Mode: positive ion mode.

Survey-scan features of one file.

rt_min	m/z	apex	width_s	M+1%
17.17	506.434	2.7e1	12	-
17.17	527.500	2.1e1	11	-
17.17	827.332	2.1e1	6	-
17.18	581.540	6.4e1	5	-
17.18	645.559	6.0e1	7	-
17.18	540.507	5.6e1	7	-
17.18	577.498	5.0e1	3	-
17.18	631.554	4.4e1	4	-
17.18	651.622	4.4e1	5	-
17.18	716.649	4.1e1	5	-
17.18	681.627	3.4e1	4	-
17.18	599.470	3.2e1	3	-
17.18	215.121	3.1e1	13	-
17.18	545.442	2.5e1	7	-
17.18	738.618	2.2e1	4	-
17.18	355.266	1.7e1	4	-
17.18	887.377	1.4e1	4	-
17.19	565.505	6.1e1	9	-
17.19	702.633	5.7e1	7	-
17.19	642.547	5.6e1	9	-
17.19	273.161	5.6e1	6	-
17.19	158.961	5.5e1	2	-
17.19	655.533	3.1e1	3	-
17.19	275.156	1.6e1	6	-
17.20	676.617	7.9e1	17	-
17.20	576.506	7.2e1	11	-
17.20	704.636	6.2e1	7	-
17.20	670.570	5.1e1	11	-
17.20	560.474	5.0e1	7	-
17.20	720.657	4.7e1	3	-
17.20	629.521	4.6e1	9	-
17.20	721.638	3.5e1	3	-
17.21	603.505	5.6e1	10	-
17.21	647.582	5.4e1	3	-
17.21	523.464	3.3e1	11	-
17.21	504.412	2.3e1	5	-
17.21	102.092	2.2e1	4	-
17.22	673.601	3.0e1	3	-
17.22	557.436	2.1e1	11	-
17.22	605.850	1.6e1	8	-
17.23	654.564	5.9e1	4	-
17.23	304.960	3.0e1	5	-
17.23	699.600	2.7e1	2	-
17.23	124.093	1.5e1	3	-
17.23	673.833	1.5e1	7	-
17.23	915.365	1.4e1	4	-
17.23	644.551	7.8e1	7	-
17.23	651.594	5.4e1	5	-
17.23	641.506	3.3e1	6	-
17.23	557.541	1.8e1	7	-
17.24	582.552	8.4e1	2	-
17.24	591.524	6.5e1	10	-
17.24	623.381	4.9e1	5	-
17.24	567.515	4.8e1	7	-
17.24	686.613	4.7e1	4	-
17.24	399.291	4.5e1	7	-
17.24	572.467	4.3e1	5	-
17.24	487.338	4.1e1	7	-
17.24	362.905	3.9e1	11	-
17.24	587.471	3.3e1	4	-
17.24	146.986	2.6e1	4	-
17.24	359.212	1.7e1	6	-
17.25	638.597	8.3e1	4	-
17.25	658.571	6.8e1	22	-
17.25	652.618	6.7e1	5	-
17.25	591.515	6.6e1	12	-
17.25	565.514	6.4e1	3	-
17.25	536.482	6.3e1	22	-
17.25	645.557	5.3e1	7	-
17.25	718.643	5.1e1	5	-
17.25	601.493	4.0e1	4	-
17.25	657.554	3.8e1	9	-
17.25	684.569	3.8e1	3	-
17.25	730.637	3.5e1	3	-
17.25	507.423	2.7e1	8	-
17.26	562.487	7.8e1	19	-
17.26	672.582	6.5e1	15	-
17.26	688.606	5.9e1	6	-
17.26	129.989	4.4e1	14	-
17.26	496.443	3.5e1	7	-
17.27	522.468	4.9e1	6	-
17.27	659.565	4.6e1	7	-
17.27	539.491	4.5e1	19	-
17.27	728.644	4.0e1	4	-
17.27	182.190	3.6e1	14	-
17.27	669.563	3.6e1	17	-
17.27	726.619	3.4e1	6	-
17.27	532.432	3.0e1	4	-
17.27	750.680	2.8e1	5	-
17.27	492.414	2.4e1	11	-
17.28	624.586	8.2e1	20	-
17.28	430.891	5.6e1	18	-
17.28	443.305	5.3e1	8	-
17.28	933.433	4.7e1	5	-
17.28	498.467	3.5e1	5	-
17.28	544.436	2.5e1	4	-
17.28	713.637	1.7e1	5	-
17.28	741.640	1.5e1	3	-
17.28	607.539	7.2e1	5	-
17.28	700.602	4.5e1	7	-
17.28	640.540	4.4e1	4	-
17.28	511.468	2.8e1	4	-
17.28	505.414	2.0e1	7	-
17.28	259.139	1.4e1	5	-
17.29	674.601	7.7e1	4	-
17.29	698.578	3.5e1	4	-
17.30	265.953	7.9e1	15	-
17.30	652.608	6.7e1	3	-
17.30	621.571	6.0e1	3	-
17.30	647.575	6.0e1	6	-
17.30	551.491	4.5e1	14	-
17.30	575.487	4.2e1	12	-
17.30	570.556	3.7e1	3	-
17.30	573.469	3.7e1	18	-
17.30	566.846	3.6e1	4	-
17.30	531.429	2.5e1	9	-
17.30	102.096	1.9e1	3	-
17.30	500.486	1.5e1	7	-
17.31	680.613	7.0e1	3	-
17.31	602.525	6.9e1	6	-
17.31	158.965	6.5e1	14	-
17.31	588.496	6.3e1	4	-
17.31	579.515	6.1e1	8	-
17.31	574.484	6.1e1	25	-
17.31	589.500	5.0e1	13	-
17.31	730.642	4.1e1	10	-
17.31	629.531	3.9e1	6	-
17.31	834.621	1.9e1	6	-
17.32	536.474	7.7e1	4	-
17.32	621.563	6.0e1	9	-
17.32	642.546	5.0e1	2	-
17.32	534.461	5.0e1	10	-
17.32	716.621	5.0e1	7	-
17.32	273.158	4.9e1	17	-
17.32	728.626	3.3e1	6	-
17.32	539.500	3.3e1	5	-
17.32	521.442	3.2e1	3	-
17.32	544.447	2.8e1	5	-
17.32	516.400	1.4e1	7	-
17.32	426.376	1.3e1	5	-
17.33	638.598	7.3e1	5	-
17.33	616.526	7.2e1	4	-
17.33	602.508	6.4e1	3	-
17.33	588.505	6.1e1	3	-
17.33	656.558	5.4e1	12	-
17.33	413.244	4.8e1	11	-
17.33	510.468	4.8e1	14	-
17.33	587.468	4.2e1	6	-
17.33	229.133	4.1e1	19	-
17.33	732.662	3.4e1	4	-
17.33	597.572	3.0e1	5	-
17.33	556.539	3.0e1	8	-
17.34	678.620	7.4e1	6	-
17.34	619.537	6.3e1	7	-
17.34	718.646	5.2e1	4	-
17.34	549.474	4.8e1	9	-
17.34	670.561	4.7e1	5	-
17.34	811.422	4.0e1	3	-
17.34	215.118	2.7e1	6	-
17.34	605.860	2.5e1	6	-
17.34	909.571	2.3e1	3	-
17.34	634.832	2.0e1	7	-
17.34	630.540	7.8e1	8	-
17.34	524.471	6.0e1	8	-
17.34	667.615	5.7e1	4	-
17.34	526.491	5.1e1	4	-
17.34	362.913	3.7e1	6	-
17.34	586.478	3.5e1	6	-
17.34	518.430	2.7e1	11	-
17.34	365.866	1.5e1	2	-
17.35	660.591	7.6e1	9	-
17.35	605.535	6.1e1	4	-
17.35	702.619	5.4e1	5	-
17.35	532.441	4.3e1	5	-
17.35	508.454	4.2e1	8	-
17.35	498.870	3.4e1	11	-
17.35	742.648	3.0e1	8	-
17.35	639.626	2.5e1	2	-
17.35	420.295	2.0e1	6	-
17.35	103.961	1.5e1	13	-
17.36	559.454	3.6e1	6	-
17.36	597.453	2.2e1	5	-
17.37	524.482	5.7e1	5	-
17.37	522.452	4.1e1	5	-
17.37	401.915	3.5e1	7	-
17.37	496.454	3.4e1	11	-
17.37	525.476	3.0e1	6	-
17.37	326.868	2.0e1	3	-
17.38	568.534	8.1e1	4	-
17.38	609.558	7.2e1	9	-
17.38	612.598	3.0e1	10	-
17.39	576.501	8.4e1	24	-
17.39	652.599	7.2e1	4	-
17.39	540.502	6.0e1	5	-
17.39	615.509	5.0e1	12	-
17.39	546.458	4.4e1	21	-
17.39	537.468	3.4e1	7	-
17.39	521.443	2.8e1	8	-
17.39	711.607	2.6e1	5	-
17.39	785.612	1.7e1	5	-
17.39	635.573	7.8e1	16	-
17.39	602.516	7.1e1	2	-
17.39	649.595	6.2e1	10	-
17.39	647.569	5.8e1	3	-
17.39	682.602	5.5e1	4	-
17.39	563.488	4.9e1	10	-
17.39	661.589	4.6e1	6	-
17.39	455.291	3.9e1	5	-
17.39	629.533	3.9e1	3	-
17.39	512.482	3.8e1	17	-
17.39	571.448	3.4e1	6	-
17.39	626.503	3.1e1	6	-
17.39	530.429	3.0e1	4	-
17.39	699.600	2.0e1	10	-
17.40	554.517	7.7e1	16	-
17.40	623.570	7.0e1	6	-
17.40	704.631	6.5e1	10	-
17.40	617.522	6.2e1	14	-
17.40	603.507	6.0e1	3	-
17.40	577.502	5.4e1	6	-
17.41	684.573	4.2e1	5	-
17.41	522.472	3.8e1	4	-
17.41	471.306	2.3e1	5	-
17.42	624.578	7.7e1	2	-
17.42	674.596	6.6e1	5	-
17.42	670.571	4.7e1	5	-
17.42	673.584	3.7e1	7	-
17.42	738.629	2.6e1	4	-
17.43	541.519	3.9e1	2	-
17.43	1069.365	2.8e1	3	-
17.43	146.981	2.8e1	10	-
17.43	777.489	2.8e1	4	-
17.43	899.533	2.3e1	3	-
17.43	486.459	1.6e1	3	-
17.44	805.404	8.0e1	4	-
17.44	814.413	7.5e1	3	-
17.44	788.406	7.1e1	2	-
17.44	933.412	5.5e1	4	-
17.44	705.327	5.2e1	3	-
17.44	859.528	5.1e1	4	-
17.44	799.127	4.5e1	5	-
17.44	539.501	3.9e1	3	-
17.44	544.436	2.3e1	5	-
17.44	466.404	1.6e1	2	-
17.45	862.527	7.4e1	2	65
17.45	707.342	7.1e1	2	-
17.45	839.398	6.9e1	5	-
17.45	637.576	6.1e1	6	-
17.45	767.454	5.8e1	4	-
17.45	686.422	4.9e1	3	-
17.45	1002.386	4.5e1	4	-
17.45	1222.647	4.3e1	5	-
17.45	798.718	4.1e1	5	-
17.45	774.398	3.3e1	3	-
17.45	752.660	1.5e1	4	-
17.45	567.527	4.5e1	4	-
17.45	759.325	4.0e1	4	-
17.45	506.439	2.9e1	4	-
17.46	961.483	4.6e1	4	-
17.46	573.461	3.1e1	6	-
17.46	480.418	2.2e1	12	-
17.47	678.621	7.6e1	9	-
17.47	550.491	6.7e1	5	-
17.47	572.469	3.9e1	11	-
17.47	735.665	3.2e1	5	-
17.48	690.615	7.1e1	8	-
17.48	631.533	5.1e1	4	-
17.48	960.495	3.9e1	5	-
17.48	514.486	2.9e1	5	-
17.49	624.586	7.9e1	4	-
17.49	564.501	7.8e1	25	-
17.49	638.591	7.5e1	7	-
17.49	581.536	6.1e1	8	-
17.49	591.517	5.7e1	7	-
17.49	663.599	5.0e1	21	-
17.49	560.473	4.6e1	6	-
17.49	553.497	4.3e1	7	-
17.49	657.544	4.0e1	5	-
17.49	685.575	3.2e1	6	-
17.49	492.405	2.3e1	6	-
17.49	197.970	2.0e1	3	-
17.49	504.419	1.6e1	5	-
17.50	605.534	7.0e1	9	-
17.50	574.488	5.6e1	4	-
17.50	603.522	5.3e1	8	-
17.50	659.566	5.1e1	6	-
17.50	670.573	5.0e1	4	-
17.50	742.643	3.1e1	7	-
17.50	518.430	3.0e1	5	-
17.50	577.500	5.3e1	5	-
17.50	522.460	4.5e1	13	-
17.50	713.588	2.4e1	5	-
17.50	527.491	2.3e1	5	-
17.51	674.593	8.3e1	18	-
17.51	660.584	7.9e1	13	-
17.51	568.530	7.5e1	11	-
17.51	554.524	7.3e1	13	-
17.51	658.563	7.0e1	6	-
17.51	524.475	5.4e1	10	-
17.51	691.606	5.3e1	5	-
17.51	645.544	5.0e1	8	-
17.51	669.550	3.8e1	9	-
17.51	419.287	3.4e1	7	-
17.51	748.676	2.8e1	5	-
17.51	566.850	2.7e1	5	-
17.51	217.102	2.0e1	5	-
17.52	564.511	8.0e1	7	-
17.52	646.564	8.0e1	5	-
17.52	621.557	6.9e1	22	-
17.52	562.481	6.6e1	3	-
17.52	595.541	6.1e1	15	-
17.52	565.501	6.1e1	6	-
17.52	430.891	4.9e1	4	-
17.52	549.480	4.4e1	6	-
17.52	520.450	4.3e1	8	-
17.52	671.551	3.9e1	4	-
17.52	527.501	1.7e1	4	-
17.52	442.282	1.5e1	5	-
17.53	607.551	6.5e1	7	-
17.53	540.505	6.3e1	13	-
17.53	588.499	6.1e1	7	-
17.53	567.522	5.2e1	6	-
17.53	716.629	4.5e1	5	-
17.53	508.445	3.8e1	7	-
17.53	712.603	3.8e1	4	-
17.53	525.481	3.4e1	4	-
17.53	523.464	3.2e1	7	-
17.53	146.987	2.5e1	3	-
17.53	773.721	2.5e1	4	-
17.54	538.495	7.9e1	19	-
17.54	548.474	5.9e1	6	-
17.54	708.618	5.9e1	5	-
17.54	536.474	5.8e1	15	-
17.54	718.648	5.3e1	7	-
17.54	693.536	2.7e1	4	-
17.54	544.454	2.4e1	6	-
17.55	702.613	5.6e1	4	-
17.55	575.487	4.3e1	12	-
17.55	413.241	4.2e1	11	-
17.55	573.459	3.9e1	6	-
17.55	215.118	3.5e1	8	-
17.55	731.653	3.1e1	6	-
17.55	707.679	2.5e1	5	-
17.55	701.622	2.5e1	2	-
17.56	602.509	6.8e1	23	-
17.56	638.604	6.7e1	5	-
17.56	688.614	6.7e1	14	-
17.56	619.538	6.0e1	5	-
17.56	617.529	5.6e1	19	-
17.56	726.614	3.3e1	5	-
17.56	509.451	2.7e1	12	-
17.56	593.531	7.2e1	37	-
17.56	273.155	5.5e1	11	-
17.56	574.494	5.2e1	8	-
17.56	682.595	5.0e1	7	-
17.56	675.603	4.6e1	6	-
17.56	679.595	3.9e1	4	-
17.56	714.620	3.5e1	10	-
17.56	523.453	2.5e1	10	-
17.56	762.699	2.2e1	3	-
17.56	725.601	1.6e1	4	-
17.57	624.592	8.4e1	4	-
17.57	644.550	6.5e1	15	-
17.57	643.544	4.9e1	6	-
17.57	647.589	4.7e1	3	-
17.57	182.185	3.8e1	5	-
17.57	545.444	2.5e1	4	-
17.58	631.543	5.5e1	11	-
17.58	601.489	5.2e1	4	-
17.58	693.618	4.4e1	5	-
17.58	102.132	4.1e1	11	-
17.58	584.575	3.7e1	4	-
17.58	528.505	2.2e1	4	-
17.58	518.436	2.2e1	4	-
17.58	508.895	1.8e1	10	-
17.59	678.603	7.1e1	3	-
17.59	688.592	6.1e1	5	-
17.59	603.513	5.2e1	7	-
17.59	577.509	4.5e1	5	-
17.59	129.990	4.5e1	17	-
17.59	601.501	4.4e1	6	-
17.59	186.144	3.7e1	6	-
17.59	326.863	2.8e1	6	-
17.59	471.293	1.9e1	5	-
17.59	482.440	1.7e1	6	-
17.60	588.509	4.9e1	4	-
17.60	661.576	4.7e1	8	-
17.60	687.585	3.5e1	5	-
17.60	559.450	3.4e1	10	-
17.60	521.431	2.3e1	5	-
17.60	197.968	1.9e1	5	-
17.61	708.635	5.3e1	5	-
17.61	551.478	4.7e1	6	-
17.61	560.465	4.4e1	8	-
17.61	760.674	2.8e1	3	-
17.61	902.625	1.9e1	4	-
17.61	105.959	4.5e1	5	-
17.61	556.532	2.7e1	5	-
17.61	805.677	1.8e1	3	-
17.61	559.328	1.7e1	5	-
